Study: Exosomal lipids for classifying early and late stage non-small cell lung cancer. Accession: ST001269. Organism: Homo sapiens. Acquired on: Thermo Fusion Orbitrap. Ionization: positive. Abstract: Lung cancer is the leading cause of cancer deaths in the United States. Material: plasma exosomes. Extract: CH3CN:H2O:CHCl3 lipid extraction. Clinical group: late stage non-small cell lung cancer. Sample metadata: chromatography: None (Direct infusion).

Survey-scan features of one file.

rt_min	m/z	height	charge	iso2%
1.14	1500.409	8.3e4	-	-
1.23	652.418	2.5e5	-	-
1.32	371.228	8.8e4	-	-
1.32	847.758	6.9e4	-	-
1.41	271.274	1.1e5	-	-
1.49	332.316	7.4e4	-	-
1.49	1329.065	6.1e4	-	-
1.58	786.601	1.1e6	-	-
1.58	670.510	8.3e4	-	-
1.67	270.207	7.2e4	-	-
1.67	908.776	7.1e4	-	-
1.76	874.786	7.6e5	-	-
1.76	249.184	1.1e5	-	-
1.76	878.729	9.3e4	-	-
1.76	459.298	7.7e4	-	-
1.76	362.330	7.0e4	-	-
1.85	372.347	6.6e4	-	-
1.85	624.847	6.5e4	-	-
1.94	376.313	8.3e4	-	-
2.03	584.473	7.4e4	-	-
2.03	242.211	7.3e4	-	-
2.03	1330.068	6.8e4	-	-
2.12	652.418	2.4e5	-	-
2.12	879.820	9.1e4	-	-
2.12	275.162	7.7e4	-	-
2.21	390.125	8.2e4	-	-
2.21	328.249	7.7e4	-	-
2.30	253.180	7.0e4	-	-
2.39	583.470	8.8e4	-	-
2.39	607.391	8.3e4	-	-
2.39	834.754	8.0e4	-	-
2.39	207.174	7.6e4	-	-
2.39	704.515	7.4e4	-	-
2.39	245.194	7.2e4	-	-
2.39	768.590	6.8e4	-	-
2.48	786.601	1.2e6	-	-
2.48	874.786	8.2e5	-	-
2.48	610.328	1.0e5	-	-
2.48	762.592	9.0e4	-	-
2.48	692.480	9.0e4	-	-
